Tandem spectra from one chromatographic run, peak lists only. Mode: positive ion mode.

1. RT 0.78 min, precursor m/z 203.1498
m/z 188.070 : 100 | 146.059 : 22 | 115.055 : 21 | 118.065 : 19 | 159.095 : 11 | 117.058 : 9 | 142.067 : 9 | 143.071 : 8 | 189.075 : 8 | 130.064 : 5 | 176.975 : 5 | 141.056 : 5 | 141.929 : 5 | 147.062 : 5 | 148.978 : 5 | 167.074 : 4 | 181.950 : 4 | 141.101 : 4 | 144.083 : 4 | 146.971 : 4 | 155.064 : 4 | 165.015 : 4

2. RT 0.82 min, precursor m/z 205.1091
m/z 188.070 : 100 | 146.059 : 31 | 118.064 : 12 | 159.091 : 12 | 189.072 : 12 | 115.054 : 11 | 144.081 : 8 | 142.065 : 8 | 170.062 : 5 | 132.080 : 5 | 130.066 : 5 | 147.062 : 5

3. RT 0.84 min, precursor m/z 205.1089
m/z 188.070 : 100 | 146.060 : 33 | 118.065 : 15 | 189.074 : 14 | 117.056 : 12 | 115.054 : 9 | 147.061 : 8 | 144.082 : 8 | 143.072 : 8 | 159.092 : 7 | 163.938 : 7 | 170.059 : 6 | 132.082 : 5 | 142.065 : 5 | 130.065 : 4

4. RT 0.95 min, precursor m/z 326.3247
m/z 285.277 : 100 | 286.279 : 41 | 267.269 : 20 | 303.291 : 17 | 304.293 : 17 | 173.156 : 13 | 109.102 : 11 | 149.132 : 11 | 285.195 : 10 | 152.068 : 9 | 249.267 : 8 | 123.116 : 8 | 151.153 : 8 | 257.032 : 7 | 179.175 : 7 | 285.064 : 7 | 287.281 : 7 | 131.104 : 7 | 137.132 : 7 | 174.107 : 7 | 246.222 : 7 | 268.283 : 7

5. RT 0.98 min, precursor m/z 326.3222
m/z 285.278 : 100 | 286.280 : 25 | 303.291 : 20 | 267.266 : 19 | 275.275 : 12 | 131.106 : 11 | 215.203 : 9 | 249.264 : 9 | 179.180 : 9 | 109.099 : 9 | 304.292 : 9 | 137.135 : 8 | 203.022 : 8 | 268.273 : 7 | 136.007 : 6 | 153.164 : 6 | 187.173 : 6 | 117.090 : 6 | 185.121 : 6 | 220.221 : 6 | 220.870 : 6 | 125.098 : 6

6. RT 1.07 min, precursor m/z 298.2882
m/z 257.248 : 100 | 239.235 : 24 | 275.257 : 16 | 137.133 : 14 | 240.236 : 13 | 238.227 : 10 | 123.116 : 9 | 125.098 : 8 | 145.006 : 8 | 113.137 : 7 | 131.104 : 7 | 276.261 : 7 | 292.157 : 7 | 201.181 : 7 | 111.114 : 7 | 155.104 : 7 | 237.221 : 7 | 82.071 : 6 | 153.124 : 6 | 163.149 : 6 | 258.252 : 6 | 101.062 : 6

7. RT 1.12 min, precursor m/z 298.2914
m/z 257.249 : 100 | 258.250 : 26 | 275.258 : 17 | 239.237 : 13 | 109.100 : 12 | 95.086 : 12 | 97.100 : 12 | 240.242 : 8 | 276.259 : 8 | 110.099 : 7 | 129.848 : 7 | 285.289 : 7 | 101.059 : 6 | 105.079 : 6 | 165.153 : 6 | 107.084 : 6 | 108.088 : 6 | 123.116 : 6 | 219.201 : 6 | 233.209 : 6 | 264.106 : 5 | 103.076 : 5

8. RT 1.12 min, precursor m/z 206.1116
m/z 188.071 : 100 | 146.060 : 44 | 189.074 : 16 | 115.054 : 16 | 118.063 : 13 | 130.063 : 13 | 117.060 : 11 | 170.061 : 11 | 132.079 : 9 | 143.073 : 7 | 119.067 : 6 | 144.081 : 5 | 111.045 : 4 | 147.063 : 4 | 161.103 : 4 | 195.078 : 4 | 159.095 : 4

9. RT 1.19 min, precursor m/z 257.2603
m/z 123.119 : 100 | 101.057 : 88 | 103.075 : 88 | 173.149 : 74 | 218.037 : 74 | 143.106 : 72 | 145.119 : 70 | 95.084 : 63 | 111.117 : 63 | 117.092 : 63 | 129.092 : 60 | 159.139 : 60 | 187.130 : 56 | 187.188 : 56 | 213.919 : 56 | 109.099 : 54 | 111.076 : 54 | 163.073 : 54 | 96.083 : 51 | 118.095 : 51 | 188.171 : 51 | 255.133 : 51

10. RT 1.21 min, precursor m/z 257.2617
m/z 103.074 : 100 | 159.137 : 72 | 167.142 : 70 | 109.102 : 66 | 145.121 : 66 | 121.102 : 59 | 125.099 : 58 | 163.149 : 58 | 111.076 : 53 | 163.081 : 48 | 149.131 : 44 | 117.087 : 41 | 96.046 : 39 | 101.065 : 39 | 182.154 : 39 | 201.181 : 39 | 237.220 : 39 | 240.229 : 39 | 97.064 : 38 | 135.117 : 38 | 95.085 : 36 | 187.168 : 36

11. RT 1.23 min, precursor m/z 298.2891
m/z 257.248 : 100 | 258.248 : 31 | 239.235 : 24 | 275.256 : 17 | 276.263 : 12 | 117.092 : 9 | 123.116 : 8 | 219.211 : 8 | 109.102 : 6 | 253.260 : 6 | 95.084 : 6 | 111.074 : 6 | 153.119 : 5 | 283.268 : 5 | 97.105 : 5 | 96.087 : 5 | 125.130 : 5 | 159.141 : 5 | 256.077 : 5 | 89.060 : 5 | 104.077 : 5 | 149.131 : 4

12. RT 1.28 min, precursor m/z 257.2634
m/z 103.076 : 100 | 125.095 : 76 | 95.085 : 70 | 117.090 : 62 | 163.150 : 44 | 139.113 : 43 | 219.208 : 42 | 131.109 : 41 | 107.088 : 37 | 121.101 : 35 | 195.908 : 30 | 111.078 : 29 | 111.116 : 29 | 213.923 : 28 | 168.056 : 27 | 141.955 : 26 | 153.122 : 26 | 213.043 : 26 | 231.031 : 26 | 112.930 : 24 | 145.128 : 24 | 159.137 : 24

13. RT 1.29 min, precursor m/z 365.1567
m/z 165.084 : 100 | 151.089 : 96 | 281.101 : 92 | 299.189 : 88 | 204.080 : 83 | 243.159 : 83 | 362.045 : 83 | 232.999 : 79 | 243.106 : 75 | 188.067 : 54

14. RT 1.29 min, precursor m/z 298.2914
m/z 257.247 : 100 | 275.259 : 30 | 258.253 : 21 | 239.240 : 18 | 96.085 : 11 | 259.253 : 10 | 117.091 : 9 | 238.221 : 8 | 201.187 : 6 | 193.156 : 6 | 274.918 : 6 | 107.084 : 6 | 145.125 : 6 | 154.130 : 6 | 276.257 : 6 | 105.030 : 6 | 139.150 : 6 | 191.177 : 6 | 247.003 : 6 | 97.105 : 5 | 109.103 : 4

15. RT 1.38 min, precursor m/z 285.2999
m/z 243.233 : 100 | 117.092 : 75 | 125.095 : 72 | 103.074 : 69 | 195.176 : 42 | 97.064 : 40 | 113.061 : 40 | 201.182 : 36 | 149.136 : 35 | 229.218 : 33 | 214.130 : 31 | 104.987 : 28 | 115.076 : 28 | 153.166 : 28 | 215.082 : 28 | 97.102 : 27 | 173.153 : 27 | 283.144 : 27 | 131.109 : 26 | 163.149 : 26 | 187.168 : 26 | 126.134 : 25

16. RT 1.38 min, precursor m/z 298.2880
m/z 257.247 : 100 | 275.257 : 31 | 258.251 : 27 | 239.237 : 16 | 131.105 : 8 | 95.085 : 8 | 103.077 : 7 | 137.135 : 6 | 276.266 : 6 | 123.113 : 5 | 173.154 : 5 | 97.064 : 4

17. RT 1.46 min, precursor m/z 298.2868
m/z 257.248 : 100 | 239.237 : 24 | 258.249 : 24 | 275.257 : 19 | 137.131 : 10 | 103.077 : 9 | 276.269 : 9 | 123.118 : 8 | 221.225 : 8 | 140.153 : 6 | 279.064 : 6 | 257.896 : 6 | 240.243 : 5 | 91.054 : 5 | 125.097 : 5 | 135.115 : 5 | 102.062 : 5 | 181.090 : 5 | 93.072 : 4 | 111.114 : 4 | 173.130 : 4 | 178.162 : 4

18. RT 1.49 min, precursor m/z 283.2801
m/z 103.074 : 100 | 149.132 : 81 | 187.171 : 71 | 153.129 : 56 | 243.230 : 52 | 225.223 : 45 | 247.243 : 36 | 265.249 : 34 | 111.081 : 32 | 95.086 : 31 | 117.091 : 31 | 119.028 : 31 | 145.118 : 31 | 107.084 : 30 | 171.132 : 30 | 183.989 : 30 | 97.097 : 29 | 127.076 : 29 | 157.083 : 29 | 177.166 : 29 | 111.120 : 27 | 157.123 : 27

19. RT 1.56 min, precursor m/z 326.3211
m/z 285.280 : 100 | 286.284 : 14 | 109.103 : 11 | 267.267 : 11 | 303.287 : 9 | 137.133 : 7 | 287.279 : 6 | 135.120 : 6 | 187.173 : 6 | 95.087 : 5 | 127.149 : 4 | 139.113 : 4 | 281.915 : 4

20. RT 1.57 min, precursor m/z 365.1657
m/z 285.281 : 100 | 223.214 : 70 | 211.020 : 58 | 167.019 : 51 | 206.038 : 51 | 281.134 : 51 | 192.135 : 49 | 235.101 : 47 | 304.120 : 47 | 295.866 : 44 | 301.743 : 44 | 354.803 : 44

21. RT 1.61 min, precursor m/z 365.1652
m/z 243.102 : 100 | 263.081 : 78 | 188.051 : 72 | 292.129 : 72 | 319.258 : 72

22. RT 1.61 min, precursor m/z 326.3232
m/z 285.278 : 100 | 303.288 : 20 | 286.283 : 14 | 267.266 : 13 | 268.275 : 12 | 287.283 : 8 | 215.201 : 6 | 97.102 : 5 | 109.100 : 5 | 110.103 : 4 | 127.117 : 4 | 163.146 : 4 | 282.275 : 4

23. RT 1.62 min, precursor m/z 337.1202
m/z 180.078 : 100 | 181.088 : 84 | 335.218 : 72 | 150.067 : 66 | 151.094 : 59 | 299.299 : 59 | 321.136 : 59 | 335.180 : 56 | 335.138 : 53

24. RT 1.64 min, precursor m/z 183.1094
m/z 141.959 : 100 | 165.088 : 56 | 97.967 : 53 | 123.080 : 37 | 142.963 : 35 | 125.058 : 34 | 143.959 : 31 | 159.968 : 31 | 160.053 : 26 | 141.089 : 25 | 96.970 : 25 | 149.098 : 24 | 158.963 : 24 | 162.010 : 23 | 116.975 : 22 | 120.043 : 22 | 98.962 : 21 | 125.098 : 21 | 125.978 : 20 | 142.019 : 20 | 155.102 : 20 | 161.945 : 20

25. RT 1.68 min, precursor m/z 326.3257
m/z 285.277 : 100 | 286.282 : 30 | 303.288 : 20 | 267.267 : 14 | 268.272 : 14 | 109.101 : 10 | 99.082 : 9 | 139.040 : 8 | 187.166 : 7 | 95.087 : 7 | 125.129 : 7 | 123.131 : 7 | 169.000 : 7 | 315.747 : 7 | 285.058 : 6 | 167.178 : 6 | 223.199 : 6 | 251.037 : 6 | 269.242 : 6 | 317.303 : 6 | 97.065 : 6 | 107.084 : 6

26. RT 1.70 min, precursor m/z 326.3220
m/z 285.278 : 100 | 286.281 : 26 | 303.289 : 16 | 267.268 : 15 | 304.291 : 9 | 123.116 : 7 | 201.184 : 7 | 265.250 : 6 | 103.075 : 5 | 117.111 : 5 | 125.100 : 5 | 127.146 : 5 | 157.123 : 5 | 99.080 : 5 | 163.151 : 5 | 243.239 : 5 | 179.182 : 4 | 268.267 : 4 | 154.130 : 4 | 284.903 : 4 | 121.104 : 4 | 135.118 : 4

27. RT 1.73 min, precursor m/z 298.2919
m/z 257.249 : 100 | 258.249 : 27 | 275.258 : 23 | 109.101 : 12 | 276.263 : 12 | 239.237 : 12 | 247.240 : 11 | 201.184 : 9 | 97.103 : 8 | 239.087 : 7 | 105.030 : 7 | 107.964 : 7 | 240.238 : 7 | 103.077 : 6

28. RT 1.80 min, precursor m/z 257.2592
m/z 117.092 : 100 | 103.074 : 91 | 163.148 : 68 | 109.100 : 52 | 167.143 : 48 | 153.124 : 44 | 191.183 : 41 | 139.111 : 40 | 149.135 : 37 | 95.085 : 33 | 219.207 : 33 | 108.090 : 32 | 123.116 : 32 | 115.076 : 31 | 234.912 : 31 | 101.061 : 30 | 175.977 : 30 | 203.178 : 30 | 126.099 : 28 | 157.126 : 28 | 111.115 : 27 | 119.084 : 27

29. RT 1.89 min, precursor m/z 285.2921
m/z 153.128 : 100 | 265.255 : 97 | 139.110 : 95 | 225.220 : 95 | 135.114 : 90 | 215.199 : 90 | 111.118 : 85 | 103.074 : 82 | 229.215 : 80 | 243.229 : 77 | 219.210 : 67 | 247.242 : 67 | 156.979 : 65 | 252.056 : 65 | 187.165 : 60 | 117.093 : 57 | 192.113 : 57 | 115.115 : 55 | 121.101 : 52 | 123.118 : 52 | 131.106 : 52 | 206.201 : 52

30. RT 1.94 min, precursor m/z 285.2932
m/z 283.151 : 100 | 111.079 : 98 | 103.073 : 96 | 135.116 : 91 | 111.116 : 87 | 159.137 : 83 | 229.211 : 59 | 205.186 : 57 | 201.188 : 52 | 216.174 : 52 | 267.259 : 52 | 269.154 : 52 | 115.040 : 50 | 153.824 : 50 | 91.053 : 48 | 113.131 : 48 | 177.161 : 48 | 237.994 : 48 | 112.078 : 46 | 139.113 : 46 | 144.007 : 46 | 171.132 : 46

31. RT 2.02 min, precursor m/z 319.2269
m/z 171.099 : 100 | 172.099 : 17 | 197.082 : 11 | 151.067 : 8 | 152.041 : 8 | 183.119 : 8 | 317.325 : 8 | 281.104 : 7 | 263.099 : 7 | 139.070 : 7 | 267.061 : 7 | 195.058 : 6 | 223.096 : 5 | 251.100 : 5

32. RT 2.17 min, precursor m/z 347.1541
m/z 185.080 : 100 | 153.054 : 22 | 211.072 : 11 | 181.064 : 11 | 139.037 : 10 | 186.083 : 10 | 193.049 : 8 | 170.058 : 8 | 265.124 : 8 | 94.040 : 7 | 158.039 : 7 | 147.048 : 7 | 253.092 : 7 | 151.043 : 7 | 216.979 : 7 | 125.061 : 6 | 127.036 : 6 | 140.045 : 6 | 180.011 : 6 | 221.057 : 6 | 241.043 : 6 | 95.019 : 6

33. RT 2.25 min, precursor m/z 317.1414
m/z 171.100 : 100 | 149.059 : 18 | 105.032 : 11 | 263.088 : 8 | 209.080 : 8 | 172.100 : 6 | 223.095 : 5 | 194.053 : 5 | 221.079 : 4

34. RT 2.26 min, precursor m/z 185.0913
m/z 153.053 : 100 | 154.060 : 32 | 145.928 : 15 | 125.058 : 15 | 159.966 : 12 | 170.056 : 10 | 165.090 : 10 | 155.069 : 10 | 94.996 : 7 | 124.055 : 7 | 142.033 : 7 | 147.074 : 7 | 183.049 : 7 | 136.959 : 7 | 141.959 : 7 | 146.066 : 7 | 155.044 : 7 | 123.082 : 6 | 149.132 : 6 | 151.072 : 6 | 183.101 : 6 | 101.059 : 6

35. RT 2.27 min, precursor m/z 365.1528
m/z 167.068 : 100 | 207.013 : 88 | 185.081 : 81 | 208.070 : 78 | 346.088 : 72 | 243.097 : 69 | 341.178 : 66 | 109.064 : 62 | 134.045 : 62 | 207.210 : 62 | 199.123 : 59 | 265.111 : 59 | 165.059 : 56

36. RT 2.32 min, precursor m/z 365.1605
m/z 167.068 : 100 | 133.995 : 29 | 211.144 : 29 | 209.084 : 28 | 307.137 : 27 | 152.056 : 26 | 230.068 : 26 | 142.982 : 24 | 206.990 : 24 | 267.109 : 23 | 161.058 : 22 | 168.076 : 22 | 267.054 : 22 | 326.169 : 22 | 347.204 : 22 | 172.035 : 21 | 190.096 : 21 | 309.130 : 21 | 363.163 : 19

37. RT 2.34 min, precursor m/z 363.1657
m/z 163.076 : 100 | 123.042 : 58 | 164.079 : 53 | 333.981 : 53 | 107.071 : 51 | 215.141 : 51 | 291.169 : 51 | 105.030 : 49 | 261.145 : 47 | 313.101 : 44 | 347.056 : 44 | 165.064 : 42 | 250.097 : 40

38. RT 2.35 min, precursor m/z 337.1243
m/z 335.177 : 100 | 334.000 : 97 | 221.119 : 71 | 120.082 : 68 | 157.061 : 68 | 261.161 : 65 | 335.112 : 62 | 275.984 : 59 | 141.113 : 56 | 249.154 : 56 | 277.112 : 56

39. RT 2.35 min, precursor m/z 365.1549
m/z 218.131 : 100 | 259.109 : 93 | 139.056 : 86 | 215.041 : 86 | 105.032 : 82 | 299.148 : 82 | 363.154 : 82 | 261.129 : 75 | 363.199 : 75 | 167.078 : 71 | 181.061 : 68 | 282.102 : 68 | 336.019 : 68

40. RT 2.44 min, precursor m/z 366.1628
m/z 258.069 : 100 | 287.099 : 96 | 193.054 : 88 | 155.106 : 84 | 100.072 : 80 | 194.052 : 80 | 345.096 : 76 | 345.351 : 76 | 347.038 : 76 | 285.278 : 68

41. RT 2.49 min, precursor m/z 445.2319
m/z 265.144 : 100 | 266.146 : 34 | 247.134 : 27 | 193.087 : 19 | 267.146 : 13 | 111.044 : 12 | 199.113 : 12 | 248.135 : 10 | 172.086 : 9 | 337.204 : 9 | 263.024 : 9 | 196.089 : 8 | 299.100 : 8 | 147.078 : 8 | 219.139 : 8 | 338.191 : 8 | 131.049 : 7 | 168.092 : 7 | 213.159 : 7 | 368.111 : 7 | 143.085 : 7 | 147.045 : 7

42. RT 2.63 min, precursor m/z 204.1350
m/z 158.118 : 100 | 143.107 : 29 | 202.183 : 20 | 159.122 : 19 | 158.064 : 10 | 132.100 : 10 | 186.114 : 9 | 143.964 : 9 | 97.994 : 8 | 164.061 : 8 | 170.064 : 8 | 167.098 : 8 | 169.078 : 8 | 141.085 : 7 | 160.120 : 7 | 163.942 : 7 | 179.122 : 7 | 202.051 : 7 | 145.930 : 7 | 192.072 : 7 | 155.104 : 6 | 175.074 : 6

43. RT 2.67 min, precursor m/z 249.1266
m/z 189.091 : 100 | 143.107 : 79 | 187.073 : 65 | 204.081 : 58 | 93.067 : 42 | 141.073 : 42 | 233.112 : 41 | 231.100 : 39 | 139.056 : 38 | 142.079 : 36 | 161.093 : 36 | 217.143 : 36 | 132.059 : 35 | 140.062 : 35 | 144.054 : 35 | 118.075 : 33 | 169.078 : 33 | 231.052 : 33 | 115.053 : 32 | 147.041 : 32 | 218.096 : 32 | 220.106 : 32

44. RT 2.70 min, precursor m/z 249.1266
m/z 129.068 : 100 | 187.074 : 60 | 115.054 : 48 | 173.056 : 46 | 217.088 : 46 | 159.079 : 38 | 204.081 : 36 | 144.055 : 32 | 221.125 : 32 | 127.052 : 29 | 101.938 : 26 | 220.109 : 26 | 131.088 : 25 | 192.077 : 25 | 125.101 : 24 | 191.106 : 24 | 209.115 : 24 | 232.075 : 24 | 234.087 : 24 | 247.089 : 24 | 105.067 : 23 | 128.059 : 23

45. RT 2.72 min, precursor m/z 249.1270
m/z 115.056 : 100 | 141.071 : 63 | 187.077 : 63 | 204.078 : 54 | 189.088 : 50 | 116.063 : 41 | 129.069 : 36 | 173.061 : 33 | 190.093 : 33 | 231.103 : 33 | 144.059 : 32 | 128.065 : 31 | 161.062 : 30 | 169.066 : 30 | 216.079 : 28 | 171.082 : 26 | 159.081 : 26 | 161.096 : 26 | 232.105 : 25 | 219.100 : 23 | 131.047 : 22 | 145.064 : 21

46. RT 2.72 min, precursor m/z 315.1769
m/z 279.137 : 100 | 149.060 : 88 | 211.074 : 43 | 105.034 : 32 | 280.146 : 22 | 150.064 : 22 | 130.068 : 20 | 151.039 : 17 | 100.074 : 13 | 131.052 : 13 | 297.146 : 13 | 107.044 : 13 | 225.091 : 13 | 253.132 : 12 | 212.079 : 12 | 270.123 : 11 | 167.114 : 10 | 132.087 : 10 | 253.070 : 10 | 111.043 : 9 | 128.062 : 9 | 152.046 : 9

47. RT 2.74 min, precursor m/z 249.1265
m/z 187.077 : 100 | 115.053 : 47 | 231.102 : 45 | 141.072 : 43 | 185.058 : 41 | 128.062 : 38 | 205.080 : 38 | 216.077 : 38 | 117.075 : 36 | 145.101 : 36 | 188.083 : 36 | 221.118 : 36 | 127.056 : 33 | 131.082 : 33 | 191.106 : 33 | 192.068 : 33 | 219.096 : 33 | 202.801 : 32 | 203.027 : 32 | 213.055 : 32 | 161.098 : 30 | 166.133 : 30

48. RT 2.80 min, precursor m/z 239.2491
m/z 120.080 : 100 | 192.099 : 49 | 167.088 : 34 | 103.054 : 31 | 121.089 : 31 | 144.093 : 27 | 133.069 : 24 | 221.115 : 24 | 96.091 : 23 | 111.041 : 23 | 137.134 : 23 | 203.104 : 23 | 193.105 : 22 | 106.037 : 21 | 145.001 : 21 | 171.033 : 21 | 237.111 : 20 | 166.088 : 19 | 163.074 : 17

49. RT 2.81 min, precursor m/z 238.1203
m/z 192.103 : 100 | 120.080 : 78 | 193.105 : 29 | 189.086 : 24 | 166.085 : 20 | 125.096 : 17 | 123.114 : 15 | 95.084 : 14 | 104.053 : 14 | 163.076 : 14 | 221.119 : 14 | 192.072 : 13 | 99.008 : 12 | 155.069 : 12 | 213.923 : 12 | 121.087 : 12 | 140.995 : 12 | 164.074 : 12 | 179.074 : 12 | 137.131 : 11 | 195.051 : 11 | 219.106 : 11

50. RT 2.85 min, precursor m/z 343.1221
m/z 181.051 : 100 | 163.075 : 24 | 325.092 : 13 | 182.053 : 10 | 164.078 : 9 | 341.191 : 8 | 105.033 : 8 | 140.046 : 8 | 199.057 : 7 | 155.069 : 6

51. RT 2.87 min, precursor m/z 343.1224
m/z 181.049 : 100 | 163.075 : 38 | 199.060 : 20 | 325.089 : 17 | 182.053 : 13 | 97.028 : 11 | 105.033 : 11 | 341.187 : 11 | 108.019 : 9 | 326.092 : 8 | 155.070 : 7 | 127.040 : 6 | 153.056 : 6 | 145.048 : 6 | 297.112 : 6 | 95.047 : 5 | 138.031 : 4 | 212.003 : 4 | 311.101 : 4 | 319.070 : 4

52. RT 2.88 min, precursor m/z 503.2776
m/z 209.154 : 100 | 133.100 : 39 | 191.142 : 39 | 181.049 : 18 | 137.096 : 17 | 210.156 : 12 | 353.194 : 8 | 182.050 : 8 | 371.206 : 8 | 149.133 : 8 | 192.140 : 8 | 426.160 : 7 | 343.104 : 6 | 140.049 : 5 | 165.130 : 5 | 105.072 : 5 | 123.116 : 5 | 134.102 : 5 | 158.114 : 5 | 211.163 : 5 | 265.086 : 5 | 189.054 : 4

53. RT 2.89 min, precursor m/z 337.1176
m/z 335.134 : 100 | 300.208 : 72 | 319.183 : 72 | 255.025 : 69 | 281.141 : 64 | 221.012 : 61 | 267.142 : 61 | 291.125 : 61 | 121.036 : 58 | 147.050 : 58 | 243.115 : 58 | 247.118 : 58 | 301.184 : 58 | 128.984 : 56 | 235.202 : 56 | 128.062 : 53 | 147.079 : 53 | 234.997 : 53 | 237.074 : 53 | 307.155 : 53

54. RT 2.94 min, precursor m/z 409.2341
m/z 247.085 : 100 | 265.095 : 33 | 248.084 : 15 | 129.024 : 11 | 185.112 : 11 | 363.204 : 9 | 162.054 : 9 | 249.118 : 9 | 266.094 : 8 | 98.977 : 7 | 113.029 : 7 | 145.061 : 7 | 149.048 : 7 | 264.057 : 7 | 182.106 : 7 | 131.042 : 6 | 175.066 : 6 | 277.079 : 6 | 277.154 : 6 | 390.195 : 6 | 244.133 : 6 | 250.166 : 6

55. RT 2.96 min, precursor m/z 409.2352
m/z 247.086 : 100 | 265.096 : 20 | 147.033 : 9 | 364.212 : 9 | 129.021 : 9 | 219.092 : 8 | 113.028 : 7 | 217.049 : 7 | 350.160 : 7 | 96.083 : 7 | 193.079 : 6 | 219.034 : 6 | 245.127 : 6 | 266.087 : 6 | 389.182 : 6 | 115.027 : 6 | 172.129 : 6 | 192.074 : 6 | 248.091 : 6 | 282.092 : 6 | 131.038 : 5 | 149.043 : 5

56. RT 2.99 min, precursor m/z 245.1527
m/z 125.096 : 100 | 171.102 : 70 | 189.111 : 55 | 219.091 : 26 | 227.128 : 23 | 107.084 : 16 | 135.082 : 16 | 97.100 : 14 | 131.039 : 12 | 185.114 : 12 | 190.114 : 10 | 126.100 : 9 | 153.092 : 9 | 175.066 : 9 | 132.078 : 7 | 142.093 : 7 | 193.134 : 7 | 172.105 : 7 | 207.144 : 7 | 243.078 : 7 | 113.027 : 7 | 129.055 : 7

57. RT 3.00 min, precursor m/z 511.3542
m/z 267.156 : 100 | 268.160 : 14 | 181.049 : 13 | 193.051 : 7 | 351.187 : 6 | 408.136 : 5 | 140.045 : 4 | 329.084 : 4 | 350.111 : 4 | 423.685 : 4 | 465.206 : 4

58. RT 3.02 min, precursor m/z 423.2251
m/z 167.070 : 100 | 355.156 : 27 | 237.116 : 18 | 168.070 : 16 | 193.086 : 16 | 181.085 : 15 | 405.189 : 12 | 387.178 : 11 | 388.182 : 11 | 123.044 : 11 | 251.131 : 11 | 177.091 : 10 | 233.116 : 10 | 252.135 : 8 | 150.026 : 8 | 179.073 : 8 | 286.134 : 8 | 129.073 : 7 | 163.070 : 7 | 164.077 : 7 | 207.104 : 7 | 133.063 : 6

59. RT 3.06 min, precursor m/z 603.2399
m/z 266.110 : 100 | 331.120 : 81 | 137.059 : 69 | 191.062 : 65 | 267.113 : 59 | 183.068 : 44 | 374.190 : 44 | 201.131 : 43 | 265.113 : 43 | 505.247 : 43 | 600.082 : 43 | 121.067 : 41 | 198.085 : 41 | 295.207 : 41 | 308.156 : 41 | 473.147 : 41 | 564.120 : 41 | 178.056 : 39 | 548.552 : 39 | 161.028 : 37 | 196.155 : 37 | 237.022 : 37

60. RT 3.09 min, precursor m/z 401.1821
m/z 211.093 : 100 | 239.090 : 21 | 185.117 : 14 | 217.086 : 13 | 383.158 : 10 | 323.122 : 10 | 212.098 : 9 | 384.159 : 9 | 167.070 : 7 | 219.083 : 7 | 367.177 : 7 | 272.154 : 6 | 399.148 : 6 | 221.069 : 6 | 247.081 : 6 | 107.049 : 6 | 233.063 : 6 | 244.093 : 6 | 165.074 : 6 | 173.067 : 6 | 248.079 : 6 | 389.131 : 6

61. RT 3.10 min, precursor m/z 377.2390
m/z 189.111 : 100 | 171.101 : 74 | 248.138 : 60 | 172.104 : 16 | 173.103 : 13 | 181.053 : 12 | 285.105 : 11 | 143.106 : 11 | 150.067 : 11 | 97.100 : 11 | 179.069 : 9 | 375.182 : 8 | 149.057 : 7 | 149.077 : 7 | 113.027 : 7 | 233.124 : 7 | 298.124 : 7 | 107.086 : 6 | 190.117 : 6 | 235.067 : 6 | 304.117 : 6 | 343.231 : 6

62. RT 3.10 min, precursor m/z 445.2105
m/z 227.062 : 100 | 217.087 : 68 | 239.074 : 68 | 228.058 : 65 | 111.079 : 59 | 348.112 : 57 | 443.154 : 57 | 193.073 : 54 | 273.019 : 54 | 375.179 : 54 | 414.170 : 54 | 211.103 : 51 | 235.058 : 51 | 359.153 : 51

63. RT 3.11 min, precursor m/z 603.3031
m/z 415.161 : 100 | 227.060 : 44 | 245.070 : 44 | 263.083 : 24 | 209.053 : 22 | 416.170 : 18 | 246.068 : 16 | 365.138 : 14 | 209.080 : 11 | 264.082 : 10 | 332.921 : 10 | 393.163 : 9 | 229.031 : 8 | 279.164 : 8 | 381.191 : 8 | 433.166 : 8 | 164.082 : 8 | 259.112 : 8 | 307.153 : 8 | 379.132 : 8 | 438.145 : 8 | 305.137 : 7

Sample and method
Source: Homo sapiens
MS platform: maXis
Material: skin swab
Data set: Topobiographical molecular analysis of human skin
